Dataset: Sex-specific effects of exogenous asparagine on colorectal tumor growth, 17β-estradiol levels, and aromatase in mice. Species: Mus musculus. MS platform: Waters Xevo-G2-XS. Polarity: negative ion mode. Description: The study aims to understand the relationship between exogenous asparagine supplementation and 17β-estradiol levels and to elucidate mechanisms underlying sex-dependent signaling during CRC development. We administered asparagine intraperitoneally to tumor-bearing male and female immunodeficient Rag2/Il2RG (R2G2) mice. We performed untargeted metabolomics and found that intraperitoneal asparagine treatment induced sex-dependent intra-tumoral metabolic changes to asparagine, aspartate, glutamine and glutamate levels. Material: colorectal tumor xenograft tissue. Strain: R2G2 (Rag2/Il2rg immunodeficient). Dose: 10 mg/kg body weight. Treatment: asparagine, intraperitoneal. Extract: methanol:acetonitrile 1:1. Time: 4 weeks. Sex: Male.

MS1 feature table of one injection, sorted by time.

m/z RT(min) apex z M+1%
129.054 2.38 1.2e3 - -
742.813 2.39 7.7e3 - -
734.529 2.39 2.1e3 1 63
670.478 2.39 9.3e2 - -
799.601 2.39 1.2e3 - -
900.588 2.40 1.3e3 - -
776.830 2.40 2.8e3 - -
761.554 2.40 1.2e3 - -
480.307 2.40 1.1e3 - -
957.588 2.40 1.0e3 - -
280.235 2.40 1.0e3 - -
1104.270 2.40 8.8e2 - -
758.575 2.41 2.1e3 - -
671.466 2.41 2.0e3 - -
883.548 2.41 1.1e3 - -
703.542 2.41 7.5e3 - -
763.564 2.41 6.0e3 - -
932.573 2.41 3.5e3 - -
720.544 2.41 2.8e3 - -
169.990 2.41 2.7e3 - -
955.588 2.41 1.3e3 - -
646.479 2.41 1.2e3 - -
808.599 2.42 2.9e3 - -
903.546 2.42 2.3e3 - -
901.534 2.42 2.1e3 - -
886.583 2.42 1.8e3 - -
735.537 2.42 1.1e3 - -
362.017 2.42 9.7e2 - -
126.000 2.42 5.5e3 - -
929.567 2.42 3.7e3 - -
927.552 2.42 2.1e3 1 67
901.543 2.42 2.1e3 - -
750.678 2.42 1.4e3 - -
716.794 2.42 1.2e3 - -
253.215 2.43 2.3e3 - -
686.474 2.43 7.8e3 1 39
255.232 2.44 8.0e3 - -
884.566 2.44 2.8e3 1 76
233.154 2.44 1.5e3 - -
675.509 2.44 3.8e3 - -
850.603 2.44 2.0e3 - -
871.555 2.44 1.3e3 - -
883.564 2.44 1.1e3 - -
647.462 2.44 9.9e2 - -
736.518 2.45 6.2e3 1 52
557.285 2.45 3.7e3 1 30
904.555 2.45 3.0e3 1 81
692.510 2.45 2.3e3 - -
887.589 2.45 2.3e3 - -
809.606 2.45 1.0e3 - -
881.548 2.45 9.2e2 - -
711.476 2.45 6.7e3 - -
559.301 2.45 3.4e3 1 33
660.459 2.45 2.0e3 1 43
835.620 2.45 1.3e3 - -
841.581 2.45 1.3e3 - -
364.031 2.45 1.2e3 - -
1091.762 2.45 8.7e2 - -
533.285 2.46 5.9e3 1 31
934.567 2.46 5.3e3 1 58
710.470 2.46 4.9e3 2 83
892.578 2.46 4.1e3 - -
932.580 2.46 4.1e3 1 79
704.551 2.46 3.7e3 1 39
559.308 2.46 2.9e3 - -
922.574 2.46 2.7e3 - -
882.563 2.46 1.6e3 - -
862.568 2.46 1.6e3 - -
256.234 2.46 1.6e3 - -
759.601 2.46 1.2e3 - -
211.097 2.46 1.0e3 - -
721.481 2.46 1.0e3 - -
346.022 2.46 9.6e2 - -
785.622 2.46 9.4e2 - -
171.100 2.46 9.1e2 - -
730.568 2.46 9.6e3 1 37
724.985 2.46 6.8e3 - -
723.978 2.46 5.2e3 - -
848.597 2.46 5.1e3 - -
920.615 2.46 4.3e3 1 61
662.474 2.46 4.2e3 1 37
892.564 2.46 4.2e3 - -
675.516 2.46 4.0e3 1 66
796.555 2.46 3.9e3 - -
908.551 2.46 3.8e3 1 54
697.466 2.46 3.6e3 2 61
894.599 2.46 3.3e3 - -
936.579 2.46 3.2e3 - -
876.626 2.46 3.0e3 1 53
537.318 2.46 2.9e3 - -
907.559 2.46 2.8e3 - -
698.968 2.46 2.5e3 1 45
866.570 2.46 2.4e3 - -
870.544 2.46 2.0e3 - -
861.572 2.46 1.9e3 1 86
924.586 2.46 1.8e3 1 55
882.551 2.46 1.7e3 1 67
950.606 2.46 1.7e3 - -
867.588 2.46 1.5e3 - -
727.000 2.46 1.5e3 - -
645.446 2.46 1.3e3 - -
956.603 2.46 1.2e3 - -
734.526 2.46 1.2e3 - -
899.583 2.46 1.1e3 - -
721.489 2.46 9.4e2 - -
822.578 2.47 6.5e3 - -
711.977 2.47 5.0e3 1 57
872.565 2.47 2.6e3 1 65
886.576 2.47 2.2e3 - -
896.549 2.47 2.1e3 1 63
824.573 2.47 1.9e3 - -
900.591 2.47 1.8e3 - -
914.543 2.47 1.4e3 - -
684.457 2.47 1.3e3 2 103
757.591 2.48 3.5e3 - -
906.544 2.48 3.4e3 - -
217.002 2.48 2.5e3 - -
874.614 2.48 2.5e3 1 68
810.631 2.48 2.0e3 1 55
910.593 2.48 1.6e3 1 58
684.447 2.48 1.5e3 - -
824.594 2.48 1.4e3 - -
812.539 2.48 1.2e3 1 68
811.525 2.48 1.2e3 - -
957.604 2.48 1.1e3 - -
865.564 2.48 9.8e2 - -
535.302 2.48 3.8e3 1 30
895.604 2.48 1.9e3 - -
841.571 2.48 1.1e3 - -
685.464 2.48 1.1e3 - -
645.452 2.48 9.9e2 - -
114.934 2.48 8.9e2 - -
850.608 2.49 2.3e3 - -
784.615 2.49 2.0e3 - -
890.545 2.49 1.9e3 - -
896.556 2.49 1.6e3 - -
202.986 2.49 1.5e3 - -
695.462 2.49 1.0e3 - -
725.494 2.49 8.9e3 2 58
685.456 2.49 1.4e3 2 64
187.008 2.49 1.0e3 - -
479.277 2.49 9.9e2 - -
204.065 2.50 5.3e3 - -
291.071 2.50 1.8e3 - -
140.984 2.50 1.4e3 - -
1070.622 2.50 1.4e3 - -
311.163 2.50 1.2e3 - -
194.048 2.50 1.1e3 - -
1051.674 2.50 1.0e3 - -
948.595 2.50 9.4e3 1 56
932.566 2.50 6.5e3 1 56
190.034 2.50 3.9e3 - -
1048.646 2.50 3.1e3 1 60
1026.640 2.50 3.0e3 1 68
513.202 2.50 1.9e3 - -
254.014 2.50 1.7e3 - -
1076.670 2.50 1.6e3 - -
1021.614 2.50 1.3e3 - -
126.985 2.50 1.3e3 - -
1074.659 2.50 1.2e3 - -
185.043 2.50 1.1e3 - -
353.064 2.50 1.1e3 - -
964.604 2.50 9.9e2 - -
1044.614 2.50 9.7e2 - -
309.172 2.50 9.4e2 - -
1028.656 2.51 8.1e3 1 52
450.205 2.51 7.5e3 1 26
1030.668 2.51 5.8e3 1 49
311.047 2.51 5.8e3 1 13
369.060 2.51 4.2e3 - -
918.576 2.51 4.0e3 1 47
1014.640 2.51 3.9e3 1 53
998.638 2.51 3.3e3 1 53
137.985 2.51 3.1e3 - -
1022.635 2.51 3.0e3 1 55
1193.659 2.51 2.6e3 1 40
1008.593 2.51 2.1e3 1 57
1016.653 2.51 1.9e3 - -
1046.631 2.51 1.4e3 1 59
429.113 2.51 1.4e3 - -
427.096 2.51 1.3e3 - -
145.012 2.51 1.1e3 - -
401.119 2.51 9.8e3 1 19
970.611 2.51 9.1e3 1 57
942.580 2.51 8.2e3 1 67
169.990 2.51 7.6e3 - -
417.078 2.51 7.2e3 1 19
161.044 2.51 6.9e3 - -
966.583 2.51 6.9e3 1 64
994.611 2.51 6.4e3 1 53
916.565 2.51 6.0e3 1 51
1010.602 2.51 5.7e3 1 54
333.092 2.51 5.6e3 1 15
448.133 2.51 5.2e3 1 28
968.595 2.51 5.0e3 - -
325.061 2.51 4.4e3 - -
1192.661 2.51 4.3e3 1 62
992.597 2.51 4.1e3 1 60
969.584 2.51 2.7e3 - -
982.576 2.51 2.5e3 1 55
